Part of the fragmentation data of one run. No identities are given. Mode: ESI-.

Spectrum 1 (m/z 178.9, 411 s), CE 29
	88.8|35
	106.7|21
	118.8|41
	134.7|999
	142.9|49
	160.9|173
	179.1|28

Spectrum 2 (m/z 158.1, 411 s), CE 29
	111.0|6
	113.0|18
	113.9|6
	139.1|10
	158.0|999

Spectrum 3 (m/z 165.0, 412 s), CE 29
	73.8|163
	74.8|176
	92.8|112
	100.9|105
	101.8|999
	102.8|298
	118.1|101
	120.9|355
	132.9|263
	136.0|259
	137.0|648
	146.5|272
	148.7|455
	165.0|248

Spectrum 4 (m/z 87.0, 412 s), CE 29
	85.8|145
	86.7|999

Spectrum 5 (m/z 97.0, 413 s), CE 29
	52.7|32
	96.7|999

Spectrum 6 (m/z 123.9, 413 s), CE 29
	61.7|999
	79.2|273
	79.8|663
	91.9|25
	92.8|21
	103.8|30
	104.9|67
	123.8|267

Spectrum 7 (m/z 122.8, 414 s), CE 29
	77.9|25
	79.7|32
	93.8|31
	103.9|49
	104.9|96
	122.8|999

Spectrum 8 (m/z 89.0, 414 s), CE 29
	74.9|1
	88.8|999

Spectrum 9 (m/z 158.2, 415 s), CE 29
	110.9|6
	112.8|17
	114.9|8
	128.9|6
	138.9|20
	140.9|7
	157.9|999

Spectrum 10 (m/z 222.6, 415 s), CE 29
	162.8|37
	176.1|34
	176.9|55
	178.7|999
	182.8|30
	194.1|29
	195.3|34
	200.0|100
	205.0|122
	207.1|28
	209.0|373
	210.9|43
	214.9|29
	222.9|335

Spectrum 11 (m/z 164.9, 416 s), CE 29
	73.8|271
	74.8|263
	100.7|220
	101.9|999
	102.9|95
	119.7|171
	120.8|330
	131.9|112
	132.9|300
	135.8|265
	136.8|884
	147.0|272
	148.9|457
	164.9|253

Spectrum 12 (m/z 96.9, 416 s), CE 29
	52.7|32
	96.8|999

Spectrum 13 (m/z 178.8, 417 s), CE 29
	118.9|24
	134.6|999
	142.9|51
	151.1|31
	160.9|122

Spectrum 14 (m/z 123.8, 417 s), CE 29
	59.8|21
	61.8|999
	79.6|766
	103.9|36
	104.9|56
	123.9|208

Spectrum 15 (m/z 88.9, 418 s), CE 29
	75.0|2
	88.8|999

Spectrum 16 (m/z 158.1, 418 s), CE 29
	97.0|8
	112.8|29
	114.0|9
	128.9|6
	139.0|21
	158.0|999

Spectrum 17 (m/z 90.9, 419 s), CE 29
	70.9|4
	89.0|10
	90.7|999

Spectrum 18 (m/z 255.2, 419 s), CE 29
	100.9|60
	175.1|55
	176.9|81
	183.0|55
	193.2|42
	200.0|88
	211.1|141
	231.8|45
	237.3|194
	240.9|296
	241.9|103
	243.0|127
	245.0|44
	255.3|999

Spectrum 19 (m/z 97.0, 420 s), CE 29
	52.7|32
	96.7|999

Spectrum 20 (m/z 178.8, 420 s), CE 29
	88.7|20
	118.9|26
	134.0|56
	134.7|999
	143.0|37
	160.8|158
	179.0|40

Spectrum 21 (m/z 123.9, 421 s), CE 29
	61.7|999
	78.3|38
	79.1|111
	79.7|623
	103.8|20
	104.9|72
	123.9|207

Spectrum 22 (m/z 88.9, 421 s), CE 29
	87.8|103
	88.9|999

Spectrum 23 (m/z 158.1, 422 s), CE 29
	112.9|23
	127.9|5
	128.8|7
	139.0|11
	158.0|999

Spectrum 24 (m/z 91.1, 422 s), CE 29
	58.0|1
	88.8|11
	90.8|999

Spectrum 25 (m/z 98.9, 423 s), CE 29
	54.6|29
	98.7|999

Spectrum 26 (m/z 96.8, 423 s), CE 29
	52.8|22
	96.7|999

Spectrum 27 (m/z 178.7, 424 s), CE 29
	118.6|21
	134.8|999
	143.0|30
	160.8|170
	179.1|37

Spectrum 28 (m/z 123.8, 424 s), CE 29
	61.7|999
	79.1|173
	79.7|628
	92.0|22
	103.9|44
	104.8|84
	123.8|194

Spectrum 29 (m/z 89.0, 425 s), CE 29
	87.8|65
	88.8|999

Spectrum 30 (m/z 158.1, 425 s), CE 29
	96.9|6
	113.1|10
	114.0|6
	115.0|7
	129.0|7
	138.9|19
	158.1|999

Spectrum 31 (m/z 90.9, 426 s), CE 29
	89.9|157
	90.7|999

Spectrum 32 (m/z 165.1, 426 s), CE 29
	73.8|235
	74.8|373
	101.3|531
	102.0|841
	102.9|226
	120.2|256
	120.9|518
	134.0|206
	136.0|509
	136.9|999
	146.9|295
	148.8|319
	149.8|179
	165.0|308

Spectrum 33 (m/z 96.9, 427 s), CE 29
	52.8|24
	96.8|999

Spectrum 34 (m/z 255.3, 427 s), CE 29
	140.1|55
	183.0|55
	193.9|55
	210.8|68
	212.9|112
	224.1|59
	224.8|52
	228.0|142
	230.4|89
	237.1|358
	238.3|52
	240.8|126
	242.6|97
	255.3|999

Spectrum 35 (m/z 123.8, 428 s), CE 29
	61.7|999
	79.2|349
	79.8|698
	91.7|21
	104.1|50
	104.9|77
	124.0|319

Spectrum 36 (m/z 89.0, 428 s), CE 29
	87.8|70
	88.8|999

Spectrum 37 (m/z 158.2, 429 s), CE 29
	96.9|9
	113.0|24
	113.8|9
	115.0|6
	128.9|5
	138.8|27
	140.8|6
	158.0|999

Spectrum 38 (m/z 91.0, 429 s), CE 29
	58.9|3
	70.9|6
	88.7|12
	90.7|999

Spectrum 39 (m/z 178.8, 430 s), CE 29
	118.9|32
	134.7|999
	142.9|25
	160.8|127

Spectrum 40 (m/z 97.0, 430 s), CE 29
	52.8|30
	96.7|999

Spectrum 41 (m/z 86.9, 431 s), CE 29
	85.8|154
	86.9|999

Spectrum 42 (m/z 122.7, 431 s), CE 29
	58.8|43
	59.8|46
	77.7|57
	78.6|31
	84.1|14
	88.9|15
	93.9|39
	103.9|40
	104.8|51
	122.7|999

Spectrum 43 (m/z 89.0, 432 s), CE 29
	74.9|1
	88.9|999

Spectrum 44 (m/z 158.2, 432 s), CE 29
	97.0|8
	110.9|6
	111.9|5
	113.0|26
	114.0|6
	139.0|24
	158.1|999

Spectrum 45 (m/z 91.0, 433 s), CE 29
	70.9|3
	88.7|14
	90.7|999

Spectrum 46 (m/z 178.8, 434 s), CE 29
	134.1|79
	134.8|999
	143.0|34
	160.9|90

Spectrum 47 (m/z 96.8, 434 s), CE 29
	52.7|35
	96.7|999

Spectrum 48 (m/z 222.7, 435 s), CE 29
	156.5|27
	175.9|25
	178.6|999
	199.7|46
	204.9|33
	209.0|221
	222.8|248

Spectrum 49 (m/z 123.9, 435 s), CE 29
	61.7|999
	79.1|109
	79.7|700
	91.8|24
	92.9|20
	103.9|25
	104.8|122
	105.9|37
	123.8|271

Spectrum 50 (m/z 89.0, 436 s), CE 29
	87.8|73
	88.7|999

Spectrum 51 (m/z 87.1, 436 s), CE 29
	85.8|97
	86.8|999

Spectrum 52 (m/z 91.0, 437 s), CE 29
	88.7|14
	90.7|999

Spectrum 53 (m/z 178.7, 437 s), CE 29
	134.0|111
	134.7|999
	142.8|27
	149.8|22
	161.0|166

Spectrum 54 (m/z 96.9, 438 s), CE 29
	52.7|33
	96.7|999

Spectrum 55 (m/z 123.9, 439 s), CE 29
	61.8|999
	79.1|130
	79.7|724
	92.8|29
	103.8|43
	104.9|93
	105.8|42
	123.8|282

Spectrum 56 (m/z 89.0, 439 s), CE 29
	87.8|83
	88.7|999

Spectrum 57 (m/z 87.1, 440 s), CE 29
	85.9|94
	86.8|999

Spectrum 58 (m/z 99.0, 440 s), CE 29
	54.8|32
	98.8|999

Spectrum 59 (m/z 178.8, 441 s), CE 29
	88.9|36
	134.8|999
	143.0|40
	160.8|172
	179.0|32

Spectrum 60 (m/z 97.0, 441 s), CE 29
	52.7|24
	96.8|999

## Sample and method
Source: Nicotiana tabacum
Sample: material: leaf; strain: White Burley; method: LC-MS negative ion mode, Thermo LTQ
Dataset: M-CMV infected Nicotiana tabacum
